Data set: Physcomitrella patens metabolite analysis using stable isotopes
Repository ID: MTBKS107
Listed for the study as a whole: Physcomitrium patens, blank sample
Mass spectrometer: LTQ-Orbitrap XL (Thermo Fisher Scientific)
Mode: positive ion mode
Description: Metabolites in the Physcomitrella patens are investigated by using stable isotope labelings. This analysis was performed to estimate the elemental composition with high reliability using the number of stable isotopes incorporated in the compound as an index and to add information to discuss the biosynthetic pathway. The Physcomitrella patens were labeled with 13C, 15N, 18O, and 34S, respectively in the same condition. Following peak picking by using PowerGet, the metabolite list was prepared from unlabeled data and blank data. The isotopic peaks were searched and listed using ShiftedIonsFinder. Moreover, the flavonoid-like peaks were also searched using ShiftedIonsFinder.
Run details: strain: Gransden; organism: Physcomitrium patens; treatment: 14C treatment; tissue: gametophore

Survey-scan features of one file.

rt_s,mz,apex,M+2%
1675,557.239,3.7e4,21
1682,274.165,1.2e5,-
1682,275.168,6.9e4,-
1682,232.980,6.3e4,-
1687,172.956,3.6e4,-
1698,182.985,1.8e5,-
1698,158.003,1.2e5,-
1698,171.149,1.2e5,-
1705,280.227,1.8e5,-
1710,249.060,9.0e4,-
1710,351.128,8.5e4,-
1710,219.174,8.3e4,-
1710,250.063,7.8e4,-
1710,867.425,6.3e4,-
1710,177.148,5.6e4,-
1710,406.055,5.4e4,-
1710,425.201,5.3e4,-
1710,448.187,4.7e4,21
1710,231.050,4.1e4,-
1710,353.135,4.1e4,-
1710,447.183,3.8e4,-
1710,232.053,3.3e4,-
1710,866.422,3.2e4,-
1712,471.263,2.1e5,17
1712,470.259,2.1e5,-
1712,352.132,8.5e4,-
1712,369.139,8.0e4,-
1712,370.142,7.6e4,-
1712,868.429,6.8e4,41
1712,407.059,5.7e4,16
1712,426.205,4.8e4,-
1712,251.067,3.6e4,-
1712,371.146,3.5e4,-
1712,405.047,3.2e4,-
1712,247.044,3.1e4,-
1716,182.985,1.6e5,-
1718,158.003,1.2e5,-
1723,571.087,4.2e4,14
1735,182.985,1.7e5,-
1735,587.082,3.6e4,-
1737,542.258,1.9e5,-
1737,539.248,1.8e5,-
1737,543.262,1.3e5,-
1737,545.268,4.5e4,-
1740,308.222,4.1e4,-
1745,294.242,4.6e4,-
1747,619.276,4.8e4,-
1757,230.175,8.1e4,-
1757,275.233,7.2e4,-
1759,287.055,4.1e4,-
1764,294.242,3.4e4,-
1766,250.216,3.6e4,-
1771,182.985,1.6e5,-
1773,398.337,3.6e4,-
1777,158.003,9.4e4,-
1777,558.290,4.2e4,-
1777,559.294,3.1e4,-
1780,540.252,1.4e5,-
1780,541.256,1.3e5,-
1780,539.248,1.0e5,-
1780,542.259,9.6e4,-
1780,543.262,6.0e4,-
1780,586.319,5.7e4,-
1780,585.309,4.5e4,-
1780,587.323,4.1e4,-
1780,544.266,3.6e4,-
1780,584.306,3.2e4,-
1784,182.985,1.7e5,-
1784,290.196,3.0e4,-
1787,154.118,4.9e4,-
1789,262.172,3.8e4,-
1796,272.245,4.4e4,-
1796,273.248,4.0e4,-
1796,271.242,3.5e4,-
1799,200.164,5.7e4,-
1799,245.222,4.8e4,-
1801,346.222,3.3e4,-
1804,541.432,4.1e4,-
1806,1141.167,6.1e4,35
1810,219.174,1.7e5,-
1812,308.258,1.6e5,-
1812,306.242,8.1e4,-
1815,334.186,1.5e5,-
1815,619.276,9.3e4,-
1815,335.189,7.7e4,-
1815,621.282,4.5e4,-
1815,622.286,3.1e4,-
1824,225.060,8.8e4,-
1834,158.003,9.5e4,-
1834,158.961,6.9e4,-
1839,336.253,1.2e5,-
1839,1141.167,5.4e4,41
1839,224.067,5.4e4,-
1841,224.063,1.3e5,-
1846,171.149,8.2e4,-
1877,186.956,1.0e5,-
1877,314.211,2.9e4,-
1882,200.237,4.7e4,-
1894,244.190,2.2e5,-
1894,289.248,1.1e5,-
1894,290.248,9.3e4,-
1894,226.180,4.6e4,-
1911,288.240,3.2e4,-
1915,350.269,4.7e4,-
1915,555.092,4.3e4,-
1920,292.263,5.1e4,-
1942,445.317,1.5e5,-
1942,350.269,3.4e4,-
1945,555.092,5.3e4,-
1945,334.274,4.1e4,-
1950,154.118,7.6e4,-
1950,262.172,7.3e4,-
1950,431.384,4.8e4,-
1950,235.153,4.2e4,-
1969,214.180,4.5e4,-
1969,259.238,3.8e4,-
1991,299.269,5.9e4,-
1991,445.317,5.0e4,-
1994,371.290,4.3e4,-
2016,336.238,9.1e4,-
2016,334.274,5.2e4,-
2031,380.264,1.4e5,-
2031,352.233,3.5e4,-
2043,182.985,1.5e5,-
2053,318.279,3.9e4,-
2066,232.980,5.1e4,-
2078,403.295,4.2e4,-
2095,187.126,9.8e4,-
2095,435.167,3.2e4,47
2097,230.248,5.6e4,-
2112,285.236,3.3e4,-
2132,273.253,1.5e5,-
2134,387.180,8.2e4,-
2134,404.206,6.2e4,-
2138,318.300,6.1e4,-
2138,319.303,5.1e4,-
2138,320.307,3.5e4,-
2155,154.990,4.8e4,-
2158,199.133,3.0e4,-
2162,298.082,5.4e4,-
2165,315.093,9.5e4,13
2172,299.079,3.3e4,-
2192,279.207,8.6e4,-
2192,255.159,4.8e4,-
2192,324.265,3.2e4,-
2192,300.217,3.2e4,-
2199,508.188,5.1e4,-
2202,619.427,3.4e4,-
2202,620.430,3.2e4,-
2202,617.420,3.0e4,-
2219,432.256,3.6e4,-
2219,432.222,3.6e4,-
2220,121.065,7.0e4,-
2222,165.076,2.1e5,-
2222,474.249,1.5e5,-
2222,221.053,1.1e5,-
2222,487.105,9.7e4,-
2222,795.336,5.3e4,-
2222,262.080,5.3e4,-
2222,477.076,4.0e4,26
2222,387.168,3.4e4,-
2222,387.193,3.3e4,-
2222,811.310,3.0e4,-
2224,267.123,2.1e5,-
2224,488.265,1.5e5,4
2224,414.140,1.4e5,-
2224,369.170,1.3e5,-
2224,418.223,1.3e5,-
2224,281.102,1.3e5,-
2224,105.070,1.2e5,-
2224,409.162,7.3e4,-
2224,460.270,6.7e4,-
2224,486.097,5.3e4,-
2224,457.234,5.1e4,-
2224,581.261,4.5e4,-
2224,504.095,3.4e4,-
2224,233.580,3.4e4,-
2224,147.065,3.0e4,-
2226,348.326,6.0e4,-
2226,432.248,4.4e4,-
2231,249.210,3.9e4,-
2233,173.154,9.7e4,-
2233,280.248,4.7e4,-
2235,271.188,7.7e4,-
2235,249.202,3.3e4,-
2249,617.420,5.4e4,-
2249,620.430,5.3e4,-
2249,618.424,5.0e4,-
2249,619.427,4.8e4,-
2249,621.434,4.4e4,-
2249,622.437,3.9e4,-
2269,385.285,5.1e4,-
2272,299.252,4.3e4,-
2279,404.207,5.5e4,-
2282,225.200,3.8e4,-
2284,270.254,7.5e4,-
2301,195.088,2.2e5,-
2306,344.316,3.8e4,-
2314,508.189,4.8e4,20
2319,357.217,1.3e5,-
2326,195.088,2.1e5,-
2326,256.300,1.2e5,-
2326,387.180,6.4e4,-
2326,404.207,5.0e4,-
2329,604.426,2.2e5,-
2329,605.430,1.5e5,-
2329,606.433,1.0e5,-
2329,608.440,4.2e4,-
2329,609.443,2.9e4,-
2331,182.985,1.1e5,-
2344,304.300,3.2e4,-
2354,408.259,6.7e4,-
2354,380.228,3.2e4,-
2362,327.008,3.0e4,99
2364,330.337,1.2e5,-
2364,1137.357,4.8e4,-
2369,1139.364,5.5e4,55
2369,1139.698,4.9e4,-
2369,1137.692,4.5e4,-
2372,1139.030,6.4e4,-
2375,432.238,8.7e4,-
2377,522.347,7.8e4,-
2377,521.343,6.9e4,-
2377,523.350,5.0e4,-
2377,520.340,4.2e4,-
2377,524.353,3.4e4,25
2382,545.343,4.3e4,-
2382,546.347,4.2e4,-
2382,544.340,3.8e4,-
2382,547.350,3.2e4,-
2392,327.283,8.5e4,-
2395,602.420,3.2e4,-
2395,600.413,2.9e4,-
2397,454.368,1.8e5,-
2397,503.296,2.9e4,-
2410,307.248,3.2e4,-
2413,350.254,8.6e4,-
2413,322.222,5.7e4,-
2413,305.196,3.2e4,-
2415,546.347,5.0e4,-
2415,545.343,4.9e4,-
2415,547.350,4.0e4,-
2415,544.340,3.7e4,-
2420,391.109,3.4e4,-
2423,279.126,8.3e4,-
2423,390.111,5.0e4,-
2428,215.158,2.0e5,4
2430,432.238,9.5e4,-
2433,387.180,3.1e4,-
2435,583.415,1.7e5,9
2435,195.088,1.6e5,-
2438,468.384,2.0e5,-
2441,389.112,2.1e5,-
2443,195.088,1.8e5,-
2448,460.233,4.6e4,-
2456,432.238,4.2e4,-
2461,790.523,5.1e4,-
2463,272.245,1.2e5,-
2463,273.249,1.1e5,-
2463,271.242,6.8e4,-
2463,274.252,6.7e4,-
2463,275.255,3.5e4,-
2481,431.385,9.1e4,-
2486,195.088,1.6e5,-
2491,278.248,4.8e4,-
2493,607.437,1.8e5,-
2493,611.450,3.8e4,-
2496,244.191,1.5e5,-
2496,228.196,1.0e5,-
2496,610.447,4.5e4,-
2500,471.246,7.5e4,-
2500,455.296,7.4e4,-
2500,456.300,7.2e4,-
2500,454.293,5.8e4,-
2500,457.303,5.1e4,-
2508,399.395,3.3e4,-
2510,332.331,3.7e4,-
2513,284.331,1.7e5,-
2525,497.343,2.3e5,-
2525,498.347,2.1e5,-
2525,496.340,1.6e5,-
2525,499.350,1.5e5,-
2525,500.353,8.2e4,23
2543,602.420,1.1e5,-
2543,599.410,1.0e5,-
2543,600.413,9.6e4,-
2543,603.423,9.2e4,-
2543,604.427,7.6e4,-
2543,605.430,5.1e4,-
2543,606.433,3.8e4,-
2545,601.417,9.7e4,-
2548,402.228,8.9e4,-
2548,402.394,4.3e4,-
2550,374.363,2.2e5,-
2550,364.269,9.6e4,-
2550,336.238,7.4e4,-
2550,319.212,4.0e4,-
2553,314.342,5.3e4,-
2565,483.250,3.3e4,-
2565,1133.698,3.0e4,-
2565,1134.367,3.0e4,-
2568,382.316,6.6e4,-
2568,365.290,3.2e4,-
2570,1133.029,3.2e4,-
2578,170.096,5.2e4,-
2583,542.442,8.3e4,-
2587,590.438,2.1e5,-
2587,195.088,1.4e5,-
2587,592.445,8.7e4,-
2587,593.448,5.9e4,-
2597,354.285,1.3e5,-
2597,1133.363,3.1e4,-
2599,382.316,5.5e4,-
2609,749.520,6.7e4,-
2609,930.606,4.1e4,-
2612,587.467,1.4e5,9
2612,678.471,1.3e5,-
2612,480.157,8.8e4,-
2612,911.573,3.4e4,-
2614,382.368,2.9e4,-
2619,582.208,1.0e5,-
2622,933.555,2.9e4,-
2635,450.204,6.7e4,30
2640,583.207,3.2e4,-
2642,294.243,3.0e4,-
2650,414.228,8.3e4,-
2650,280.264,3.9e4,-
2664,463.131,2.2e5,-
2667,312.363,4.7e4,-
2669,852.539,7.5e4,14
2672,432.238,3.0e4,-
2679,556.457,4.1e4,-
2684,584.423,3.6e4,-
2689,464.130,5.6e4,-
2689,465.128,4.8e4,-
2689,660.490,3.6e4,-
2697,445.120,7.1e4,-
2701,570.473,1.7e5,6
2704,616.463,6.6e4,-
2706,440.358,6.4e4,-
2709,598.390,4.8e4,-
2711,595.380,1.0e5,-
2711,596.384,9.2e4,-
2711,594.377,7.8e4,-
2711,597.387,7.3e4,-
2718,572.437,1.1e5,-
2725,487.298,1.9e5,5
2725,574.366,8.6e4,9
2725,577.413,8.4e4,-
2725,588.382,7.0e4,11
2725,518.340,6.3e4,-
2725,234.185,6.0e4,-
2725,560.387,5.0e4,-
2728,296.258,3.2e4,-
2732,528.411,1.6e5,-
2735,267.172,2.4e5,-
2735,312.230,6.3e4,-
2744,484.385,2.1e5,-
2754,316.285,3.8e4,-
2756,892.545,8.8e4,68
2756,891.542,7.7e4,-
2756,532.399,3.9e4,-
2756,694.452,3.9e4,-
2756,693.448,3.8e4,-
2756,695.455,3.8e4,-
2756,531.396,3.4e4,-
2756,533.402,3.3e4,-
2756,696.459,3.0e4,39
2756,530.392,2.9e4,-
2759,468.390,7.1e4,-
2759,890.539,6.3e4,-
2759,423.332,5.3e4,-
2759,889.535,4.8e4,-
2761,618.428,2.2e5,-
2761,619.432,1.9e5,-
2761,621.438,1.8e5,-
2761,620.435,1.7e5,-
2761,622.442,1.6e5,-
2761,623.445,1.3e5,-
2761,624.448,1.0e5,-
2761,626.455,3.9e4,-
2761,601.426,3.4e4,-
2764,452.322,7.7e4,-
2764,480.353,7.7e4,-
2764,611.402,3.2e4,-
2764,610.399,3.0e4,-
2769,424.363,1.6e5,-
2772,379.306,9.3e4,-
2772,959.571,5.3e4,-
2780,613.483,9.1e4,11
2783,352.306,1.9e5,-
2783,380.337,1.7e5,-
2783,335.279,1.5e5,-
2783,775.536,3.9e4,-
2783,554.478,3.4e4,-
2783,960.574,3.2e4,-
2791,336.311,8.2e4,-
2791,308.280,7.1e4,-
2791,291.253,6.8e4,-
2791,235.169,4.7e4,-
